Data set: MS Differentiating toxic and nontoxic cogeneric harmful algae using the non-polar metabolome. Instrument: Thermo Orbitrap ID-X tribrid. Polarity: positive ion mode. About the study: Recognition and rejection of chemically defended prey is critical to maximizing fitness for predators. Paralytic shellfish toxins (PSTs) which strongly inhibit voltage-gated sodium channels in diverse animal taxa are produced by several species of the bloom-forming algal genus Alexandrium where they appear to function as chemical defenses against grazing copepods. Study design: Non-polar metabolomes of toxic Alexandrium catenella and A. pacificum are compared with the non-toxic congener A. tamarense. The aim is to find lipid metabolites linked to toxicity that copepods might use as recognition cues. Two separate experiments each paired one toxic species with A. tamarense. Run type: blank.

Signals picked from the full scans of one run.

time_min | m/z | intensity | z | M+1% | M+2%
2.39 | 746.512 | 1.8e5 | - | - | -
2.39 | 585.443 | 1.7e5 | - | - | -
2.39 | 818.620 | 1.7e5 | - | - | -
2.39 | 545.402 | 1.2e5 | - | - | -
2.39 | 559.433 | 9.7e4 | - | - | -
2.39 | 474.379 | 6.0e4 | - | - | -
2.40 | 379.263 | 5.5e5 | 1 | 23 | -
2.40 | 1359.073 | 4.8e5 | - | - | -
2.40 | 660.481 | 4.4e5 | 1 | 29 | -
2.40 | 1381.054 | 4.2e5 | - | - | -
2.40 | 719.491 | 4.0e5 | 1 | 43 | -
2.40 | 362.303 | 3.9e5 | - | - | -
2.40 | 555.402 | 3.8e5 | 1 | 30 | -
2.40 | 413.307 | 3.5e5 | - | - | -
2.40 | 392.318 | 3.0e5 | - | - | -
2.40 | 173.448 | 2.9e5 | - | - | -
2.40 | 416.354 | 2.5e5 | - | - | -
2.40 | 670.309 | 2.0e5 | - | - | -
2.40 | 1404.034 | 2.0e5 | 1 | 83 | -
2.40 | 668.551 | 1.9e5 | - | - | -
2.40 | 1042.791 | 1.9e5 | - | - | -
2.40 | 833.560 | 1.8e5 | - | - | -
2.40 | 1354.117 | 1.7e5 | - | - | -
2.40 | 654.332 | 1.5e5 | - | - | -
2.40 | 872.604 | 1.2e5 | - | - | -
2.40 | 687.481 | 1.2e5 | - | - | -
2.40 | 848.770 | 1.1e5 | - | - | -
2.40 | 280.264 | 9.2e4 | - | - | -
2.40 | 850.786 | 8.9e4 | - | - | -
2.40 | 504.389 | 6.1e4 | - | - | -
2.41 | 599.428 | 5.5e5 | 1 | 40 | -
2.41 | 357.281 | 5.4e5 | - | - | -
2.41 | 399.259 | 5.1e5 | - | - | -
2.41 | 1029.792 | 5.0e5 | 1 | 64 | 32
2.41 | 415.237 | 4.3e5 | 1 | 26 | -
2.41 | 515.396 | 4.2e5 | 2 | 57 | -
2.41 | 1719.257 | 4.0e5 | 1 | 82 | 28
2.41 | 1021.806 | 4.0e5 | 1 | 66 | -
2.41 | 745.514 | 3.8e5 | 1 | 40 | -
2.41 | 725.513 | 3.7e5 | 1 | 58 | -
2.41 | 789.533 | 3.5e5 | 1 | 48 | -
2.41 | 751.587 | 2.9e5 | 1 | 47 | -
2.41 | 651.536 | 2.9e5 | - | - | -
2.41 | 729.485 | 2.9e5 | 1 | 33 | -
2.41 | 729.536 | 2.8e5 | - | - | -
2.41 | 475.376 | 2.7e5 | - | - | -
2.41 | 481.314 | 2.7e5 | - | - | -
2.41 | 441.238 | 2.4e5 | - | - | -
2.41 | 1028.795 | 2.3e5 | - | - | -
2.41 | 643.454 | 2.2e5 | 1 | 42 | -
2.41 | 730.539 | 2.1e5 | - | - | -
2.41 | 727.550 | 2.1e5 | - | - | -
2.41 | 1016.851 | 2.0e5 | - | - | -
2.41 | 453.219 | 1.9e5 | - | - | -
2.41 | 1378.080 | 1.9e5 | 1 | 87 | -
2.41 | 361.222 | 1.7e5 | - | - | -
2.41 | 392.314 | 1.6e5 | - | - | -
2.41 | 1047.802 | 1.6e5 | 1 | 93 | -
2.41 | 614.399 | 1.4e5 | - | - | -
2.41 | 476.358 | 1.1e5 | - | - | -
2.41 | 453.396 | 1.1e5 | - | - | -
2.41 | 802.610 | 1.1e5 | - | - | -
2.41 | 425.287 | 1.0e5 | - | - | -
2.41 | 479.334 | 9.9e4 | - | - | -
2.41 | 933.678 | 9.8e4 | - | - | -
2.41 | 876.802 | 9.6e4 | - | - | -
2.41 | 616.455 | 9.6e4 | - | - | -
2.41 | 773.574 | 9.4e4 | - | - | -
2.41 | 455.439 | 7.5e4 | - | - | -
2.41 | 1074.869 | 7.2e4 | - | - | -
2.41 | 645.967 | 7.2e4 | - | - | -
2.41 | 485.324 | 6.7e4 | - | - | -
2.41 | 561.449 | 6.4e4 | - | - | -
2.41 | 432.238 | 6.1e4 | - | - | -
2.42 | 391.342 | 5.3e5 | 1 | 21 | -
2.42 | 701.481 | 4.6e5 | 1 | 58 | -
2.42 | 1355.115 | 3.5e5 | 1 | 98 | 50
2.42 | 437.193 | 3.0e5 | - | - | -
2.42 | 731.595 | 2.9e5 | - | - | -
2.42 | 433.376 | 2.5e5 | - | - | -
2.42 | 774.594 | 2.5e5 | - | - | -
2.42 | 652.539 | 2.4e5 | - | - | -
2.42 | 599.366 | 2.4e5 | - | - | -
2.42 | 714.473 | 2.4e5 | - | - | -
2.42 | 439.462 | 2.0e5 | - | - | -
2.42 | 585.109 | 1.7e5 | - | - | -
2.42 | 1777.299 | 1.7e5 | 1 | 148 | 77
2.42 | 569.402 | 1.6e5 | - | - | -
2.42 | 435.392 | 1.3e5 | - | - | -
2.42 | 497.345 | 1.1e5 | - | - | -
2.42 | 412.311 | 1.1e5 | - | - | -
2.42 | 808.608 | 1.0e5 | - | - | -
2.42 | 318.240 | 9.8e4 | - | - | -
2.42 | 320.256 | 9.3e4 | - | - | -
2.42 | 585.777 | 8.7e4 | - | - | -
2.42 | 1851.343 | 7.1e4 | - | - | -
2.42 | 746.631 | 7.0e4 | - | - | -
2.43 | 518.418 | 4.3e5 | 1 | 47 | -
2.43 | 657.455 | 3.7e5 | 1 | 43 | -
2.43 | 730.567 | 3.5e5 | 1 | 44 | -
2.43 | 745.507 | 3.2e5 | 1 | 48 | -
2.43 | 419.361 | 2.0e5 | - | - | -
2.43 | 483.329 | 1.7e5 | - | - | -
2.43 | 1096.851 | 1.4e5 | - | - | -
2.43 | 483.224 | 1.4e5 | - | - | -
2.43 | 222.183 | 1.4e5 | - | - | -
2.43 | 163.148 | 1.2e5 | - | - | -
2.43 | 220.167 | 1.2e5 | - | - | -
2.43 | 822.755 | 1.2e5 | - | - | -
2.43 | 738.586 | 1.2e5 | - | - | -
2.43 | 450.319 | 1.2e5 | - | - | -
2.43 | 198.185 | 1.1e5 | - | - | -
2.43 | 1069.784 | 9.8e4 | - | - | -
2.43 | 249.170 | 8.5e4 | - | - | -
2.43 | 658.541 | 8.3e4 | - | - | -
2.44 | 266.173 | 4.1e5 | - | - | -
2.44 | 221.175 | 3.2e5 | - | - | -
2.44 | 604.456 | 3.1e5 | 3 | 90 | -
2.44 | 801.607 | 3.0e5 | - | - | -
2.44 | 226.180 | 2.8e5 | - | - | -
2.44 | 209.154 | 2.6e5 | - | - | -
2.44 | 397.379 | 2.4e5 | - | - | -
2.44 | 424.282 | 1.8e5 | - | - | -
2.44 | 496.436 | 1.8e5 | - | - | -
2.44 | 271.227 | 1.6e5 | - | - | -
2.44 | 1097.833 | 1.6e5 | - | - | -
2.44 | 193.159 | 1.4e5 | - | - | -
2.44 | 227.212 | 1.3e5 | - | - | -
2.44 | 772.573 | 1.3e5 | - | - | -
2.44 | 815.623 | 1.2e5 | - | - | -
2.44 | 211.169 | 1.2e5 | - | - | -
2.44 | 922.786 | 1.1e5 | - | - | -
2.44 | 611.168 | 1.1e5 | - | - | -
2.44 | 436.415 | 9.2e4 | - | - | -
2.44 | 175.148 | 9.0e4 | - | - | -
2.44 | 755.656 | 7.8e4 | - | - | -
2.45 | 369.298 | 5.4e5 | 1 | 27 | -
2.45 | 731.619 | 5.1e5 | - | - | -
2.45 | 686.542 | 4.1e5 | 1 | 41 | -
2.45 | 793.628 | 3.4e5 | 1 | 42 | -
2.45 | 1076.848 | 3.2e5 | 1 | 56 | -
2.45 | 402.339 | 3.1e5 | - | - | -
2.45 | 173.133 | 2.8e5 | - | - | -
2.45 | 541.333 | 2.4e5 | - | - | -
2.45 | 613.429 | 2.1e5 | 1 | 40 | -
2.45 | 377.311 | 2.0e5 | - | - | -
2.45 | 191.143 | 1.7e5 | - | - | -
2.45 | 371.101 | 1.6e5 | - | - | -
2.45 | 555.492 | 1.4e5 | - | - | -
2.45 | 770.668 | 1.3e5 | - | - | -
2.45 | 481.425 | 1.2e5 | - | - | -
2.45 | 721.570 | 1.1e5 | - | - | -
2.45 | 376.342 | 1.1e5 | - | - | -
2.45 | 1096.793 | 1.0e5 | - | - | -
2.45 | 396.431 | 8.6e4 | - | - | -
2.45 | 557.413 | 8.5e4 | - | - | -
2.45 | 512.467 | 6.2e4 | - | - | -
2.46 | 756.652 | 3.9e5 | - | - | -
2.46 | 244.191 | 3.7e5 | - | - | -
2.46 | 774.663 | 2.7e5 | 1 | 57 | -
2.46 | 434.420 | 2.5e5 | - | - | -
2.46 | 503.407 | 2.1e5 | 1 | 33 | -
2.46 | 618.478 | 1.9e5 | 1 | 63 | -
2.46 | 488.450 | 1.9e5 | - | - | -
2.46 | 436.400 | 1.8e5 | - | - | -
2.46 | 791.649 | 1.7e5 | - | - | -
2.46 | 373.325 | 1.6e5 | - | - | -
2.46 | 1835.341 | 1.6e5 | 1 | 74 | 63
2.46 | 459.416 | 1.6e5 | - | - | -
2.46 | 1008.740 | 1.5e5 | 1 | 55 | -
2.46 | 728.552 | 1.4e5 | - | - | -
2.46 | 583.541 | 1.3e5 | - | - | -
2.46 | 559.344 | 1.2e5 | - | - | -
2.46 | 484.484 | 1.2e5 | - | - | -
2.46 | 498.499 | 1.1e5 | - | - | -
2.46 | 644.487 | 1.1e5 | - | - | -
2.46 | 1052.767 | 1.0e5 | - | - | -
2.46 | 478.446 | 9.2e4 | - | - | -
2.46 | 594.546 | 8.9e4 | - | - | -
2.46 | 624.556 | 8.6e4 | - | - | -
2.46 | 399.395 | 8.2e4 | - | - | -
2.46 | 561.418 | 7.0e4 | - | - | -
2.47 | 499.361 | 4.4e5 | 1 | 26 | -
2.47 | 566.463 | 2.4e5 | 1 | 53 | -
2.47 | 526.483 | 2.2e5 | 1 | 33 | -
2.47 | 582.420 | 1.9e5 | - | - | -
2.47 | 564.410 | 1.4e5 | - | - | -
2.47 | 462.418 | 1.4e5 | - | - | -
2.47 | 541.494 | 1.4e5 | 1 | 43 | -
2.47 | 568.530 | 1.3e5 | 1 | 38 | -
2.47 | 597.557 | 1.2e5 | - | - | -
2.47 | 554.514 | 9.4e4 | - | - | -
2.47 | 339.337 | 8.4e4 | - | - | -
2.47 | 635.489 | 7.7e4 | - | - | -
2.47 | 566.514 | 7.5e4 | - | - | -
2.47 | 610.541 | 6.7e4 | - | - | -
2.47 | 962.699 | 5.5e4 | - | - | -
2.48 | 522.436 | 5.3e5 | 1 | 36 | -
2.48 | 471.452 | 4.7e5 | 1 | 35 | -
2.48 | 907.350 | 4.2e5 | 1 | 40 | -
2.48 | 560.386 | 3.2e5 | - | - | -
2.48 | 574.402 | 3.0e5 | - | - | -
2.48 | 448.327 | 1.2e5 | - | - | -
2.48 | 685.529 | 1.2e5 | - | - | -
2.48 | 400.426 | 1.0e5 | - | - | -
2.48 | 376.319 | 9.4e4 | - | - | -
2.48 | 405.213 | 8.0e4 | - | - | -
2.48 | 473.395 | 7.6e4 | - | - | -
2.48 | 884.631 | 7.5e4 | - | - | -
2.48 | 285.290 | 6.2e4 | - | - | -
2.48 | 885.368 | 4.4e5 | 1 | 49 | -
2.48 | 485.468 | 3.2e5 | 1 | 27 | -
2.48 | 430.389 | 2.3e5 | - | - | -
2.48 | 592.478 | 2.1e5 | 1 | 29 | -
2.48 | 451.408 | 1.6e5 | - | - | -
2.48 | 684.526 | 1.6e5 | - | - | -
2.48 | 1893.383 | 1.1e5 | 1 | 122 | 80
2.48 | 428.385 | 1.0e5 | - | - | -
2.48 | 964.714 | 9.2e4 | - | - | -
2.48 | 738.536 | 7.8e4 | - | - | -
2.48 | 958.458 | 7.5e4 | - | - | -
2.48 | 854.620 | 7.1e4 | - | - | -
2.48 | 414.442 | 7.0e4 | - | - | -
2.48 | 590.499 | 6.4e4 | - | - | -
2.49 | 455.334 | 5.3e5 | 1 | 27 | -
2.49 | 478.410 | 4.3e5 | 1 | 24 | -
2.49 | 450.379 | 3.5e5 | 1 | 26 | -
2.49 | 327.337 | 1.9e5 | - | - | -
2.49 | 920.688 | 1.2e5 | 1 | 55 | -
2.49 | 840.605 | 1.1e5 | - | - | -
2.49 | 520.457 | 9.5e4 | - | - | -
2.49 | 1049.762 | 7.4e4 | 2 | 141 | -
2.49 | 512.515 | 7.3e4 | - | - | -
2.49 | 983.722 | 6.4e4 | 2 | 105 | -
2.49 | 896.770 | 5.4e4 | - | - | -
2.49 | 590.433 | 5.4e4 | - | - | -
2.49 | 407.283 | 5.1e4 | - | - | -
2.50 | 520.421 | 3.6e5 | 1 | 31 | -
2.50 | 548.452 | 2.4e5 | 1 | 32 | -
2.50 | 640.500 | 2.4e5 | - | - | -
2.50 | 525.376 | 2.2e5 | 1 | 31 | -
2.50 | 310.310 | 1.2e5 | - | - | -
2.50 | 433.352 | 7.2e4 | - | - | -
2.50 | 283.263 | 6.6e4 | - | - | -
2.51 | 528.326 | 2.8e5 | 1 | 43 | -
2.51 | 397.415 | 1.1e5 | - | - | -
2.51 | 520.355 | 5.9e4 | - | - | -
2.51 | 582.494 | 5.9e4 | - | - | -
2.51 | 225.209 | 5.8e4 | - | - | -
2.52 | 430.364 | 4.2e5 | 1 | 26 | -
2.52 | 411.308 | 3.8e5 | 1 | 24 | -
2.52 | 434.384 | 2.1e5 | - | - | -
2.52 | 596.473 | 1.9e5 | 1 | 42 | -
2.52 | 452.494 | 1.7e5 | 1 | 31 | -
2.52 | 556.357 | 1.5e5 | 1 | 35 | -
2.52 | 876.662 | 1.4e5 | 1 | 46 | -
2.52 | 406.353 | 1.1e5 | - | - | -
2.52 | 538.468 | 1.1e5 | 1 | 32 | -
2.52 | 664.510 | 8.3e4 | - | - | -
2.52 | 445.400 | 8.2e4 | - | - | -
2.52 | 1951.425 | 8.0e4 | 1 | 84 | -
2.52 | 808.348 | 7.3e4 | - | - | -
2.52 | 796.578 | 7.2e4 | - | - | -
2.52 | 864.411 | 6.7e4 | - | - | -
2.52 | 1013.245 | 6.4e4 | - | - | -
2.52 | 898.646 | 6.3e4 | - | - | -
2.52 | 355.332 | 5.9e4 | - | - | -
2.52 | 624.505 | 5.5e4 | - | - | -
2.53 | 481.350 | 2.2e5 | 1 | 43 | -
2.53 | 476.395 | 2.0e5 | 1 | 30 | -
2.53 | 504.426 | 1.6e5 | - | - | -
2.53 | 832.636 | 1.5e5 | 1 | 46 | -
2.53 | 444.380 | 1.2e5 | - | - | -
2.53 | 850.395 | 9.8e4 | 1 | 72 | -
2.53 | 395.400 | 9.3e4 | - | - | -
2.53 | 752.552 | 8.5e4 | - | - | -
2.53 | 383.363 | 6.1e4 | - | - | -
2.53 | 693.531 | 5.8e4 | - | - | -
2.53 | 227.164 | 5.4e4 | - | - | -
2.53 | 372.347 | 5.1e4 | - | - | -
2.54 | 788.610 | 1.7e5 | 1 | 41 | -
2.54 | 552.447 | 1.3e5 | 1 | 41 | -
2.54 | 564.535 | 7.3e4 | - | - | -
2.54 | 471.366 | 6.4e4 | - | - | -
2.54 | 1079.284 | 6.1e4 | - | - | -
2.54 | 460.400 | 5.9e4 | - | - | -
2.54 | 652.588 | 5.3e4 | - | - | -
2.55 | 466.410 | 4.9e5 | 1 | 29 | -
2.55 | 494.442 | 1.8e5 | - | - | -
2.55 | 423.289 | 1.3e5 | - | - | -
2.55 | 437.324 | 1.3e5 | - | - | -
2.55 | 900.662 | 1.0e5 | - | - | -
2.55 | 684.483 | 9.8e4 | - | - | -
2.55 | 835.587 | 8.4e4 | 2 | 98 | -
2.55 | 550.519 | 8.1e4 | - | - | -
2.55 | 367.282 | 7.6e4 | - | - | -
2.55 | 432.369 | 7.4e4 | - | - | -
2.55 | 538.519 | 7.3e4 | - | - | -
2.55 | 858.101 | 6.9e4 | - | - | -
2.55 | 956.688 | 5.6e4 | - | - | -
2.56 | 744.583 | 1.7e5 | 1 | 41 | -
2.56 | 636.505 | 1.6e5 | 1 | 38 | -
2.56 | 791.560 | 1.2e5 | 2 | 78 | -
2.56 | 813.573 | 1.2e5 | 2 | 85 | -
2.56 | 613.429 | 1.1e5 | - | - | -
2.56 | 642.437 | 9.7e4 | 1 | 47 | -
2.56 | 528.405 | 9.0e4 | - | - | -
2.56 | 441.441 | 7.4e4 | - | - | -
2.56 | 725.200 | 6.0e4 | - | - | -
2.56 | 810.594 | 6.0e4 | - | - | -
2.56 | 414.358 | 5.5e4 | - | - | -
2.57 | 450.415 | 2.0e5 | 1 | 41 | -
2.57 | 480.525 | 1.4e5 | 1 | 49 | -
2.57 | 508.421 | 6.8e4 | - | - | -
2.57 | 393.373 | 6.2e4 | - | - | -
2.57 | 518.405 | 6.0e4 | - | - | -
2.57 | 838.625 | 5.7e4 | - | - | -
2.57 | 594.546 | 5.1e4 | - | - | -
2.58 | 422.384 | 2.7e5 | - | - | -
2.58 | 769.547 | 2.3e5 | 2 | 74 | -
2.58 | 702.476 | 1.5e5 | - | - | -
2.58 | 537.493 | 1.3e5 | 1 | 38 | -
2.58 | 405.357 | 1.1e5 | - | - | -
2.58 | 492.462 | 7.6e4 | - | - | -
2.58 | 722.553 | 6.8e4 | - | - | -
2.58 | 766.568 | 6.3e4 | - | - | -
2.58 | 901.666 | 5.5e4 | - | - | -
2.58 | 912.662 | 5.1e4 | - | - | -
2.59 | 747.534 | 3.1e5 | 2 | 65 | -
2.59 | 856.636 | 2.0e5 | 1 | 56 | -
2.59 | 700.557 | 2.0e5 | 1 | 40 | -
2.59 | 918.672 | 1.1e5 | - | - | -
2.59 | 395.388 | 9.6e4 | - | - | -
2.59 | 579.503 | 9.2e4 | - | - | -
2.59 | 427.339 | 8.6e4 | - | - | -
2.59 | 660.429 | 7.9e4 | - | - | -
2.59 | 456.435 | 5.8e4 | - | - | -
2.60 | 720.540 | 5.4e5 | 3 | 117 | -
2.60 | 799.729 | 1.7e5 | - | - | -
2.60 | 874.646 | 1.6e5 | 1 | 61 | -
2.60 | 469.350 | 6.7e4 | - | - | -
2.60 | 526.531 | 6.1e4 | - | - | -
2.60 | 467.457 | 5.7e4 | - | - | -
2.60 | 799.589 | 5.4e4 | - | - | -
2.60 | 1074.301 | 5.1e4 | - | - | -
2.61 | 725.521 | 3.7e5 | 2 | 64 | -
2.61 | 656.531 | 2.4e5 | 1 | 31 | -
2.61 | 592.478 | 1.9e5 | - | - | -
2.61 | 383.313 | 1.5e5 | - | - | -
2.61 | 378.358 | 7.9e4 | - | - | -
2.61 | 726.573 | 7.4e4 | - | - | -
2.61 | 440.446 | 7.0e4 | - | - | -
2.61 | 569.402 | 3.5e5 | 1 | 35 | -
2.61 | 830.620 | 3.4e5 | 1 | 45 | -
2.61 | 483.471 | 3.0e5 | 1 | 38 | -
2.61 | 749.797 | 2.7e5 | 1 | 48 | -
2.61 | 361.331 | 8.4e4 | - | - | -
2.62 | 739.887 | 4.5e5 | 3 | 141 | -
2.62 | 703.508 | 3.6e5 | 2 | 100 | -
2.62 | 812.610 | 3.5e5 | 1 | 40 | -
2.62 | 450.379 | 2.3e5 | - | - | -
2.62 | 733.636 | 1.6e5 | - | - | -
2.62 | 424.897 | 1.0e5 | - | - | -
2.62 | 619.504 | 5.5e4 | - | - | -
2.63 | 681.495 | 4.3e5 | 2 | 69 | -
2.63 | 415.342 | 2.2e5 | - | - | -
2.63 | 612.505 | 1.9e5 | - | - | -
2.63 | 510.488 | 1.4e5 | - | - | -
2.63 | 420.885 | 9.6e4 | - | - | -
2.63 | 400.426 | 8.2e4 | - | - | -
2.64 | 1130.837 | 3.3e5 | - | - | -
2.64 | 726.672 | 2.9e5 | 1 | 35 | -
2.64 | 429.454 | 2.2e5 | 1 | 36 | -
2.64 | 478.410 | 2.0e5 | 1 | 30 | -
2.64 | 552.535 | 2.0e5 | - | - | -
2.64 | 362.342 | 1.6e5 | - | - | -
2.64 | 284.295 | 1.5e5 | - | - | -
2.64 | 768.803 | 1.4e5 | - | - | -
2.64 | 532.457 | 1.1e5 | - | - | -
2.64 | 383.331 | 1.0e5 | - | - | -
2.64 | 483.366 | 8.9e4 | - | - | -
2.64 | 682.547 | 8.7e4 | - | - | -
2.64 | 339.567 | 5.4e4 | - | - | -
2.64 | 596.561 | 5.1e4 | - | - | -
2.65 | 1093.957 | 5.3e5 | 1 | 76 | 32
2.65 | 659.482 | 4.7e5 | 2 | 56 | -
2.65 | 730.245 | 4.2e5 | 1 | 29 | 24
2.65 | 610.489 | 4.1e5 | 1 | 41 | -
2.65 | 748.654 | 3.4e5 | 1 | 39 | -
2.65 | 759.234 | 3.0e5 | 3 | 152 | -
2.65 | 173.449 | 2.9e5 | - | - | -
2.65 | 1131.339 | 1.9e5 | - | - | -
2.65 | 456.489 | 1.7e5 | - | - | -
2.65 | 430.914 | 1.5e5 | - | - | -
2.65 | 216.923 | 1.5e5 | - | - | -
2.65 | 566.551 | 1.4e5 | - | - | -
2.65 | 509.381 | 1.2e5 | - | - | -
2.65 | 1300.929 | 1.2e5 | 1 | 62 | -
2.65 | 582.546 | 7.3e4 | - | - | -
2.65 | 729.225 | 7.2e4 | - | - | -
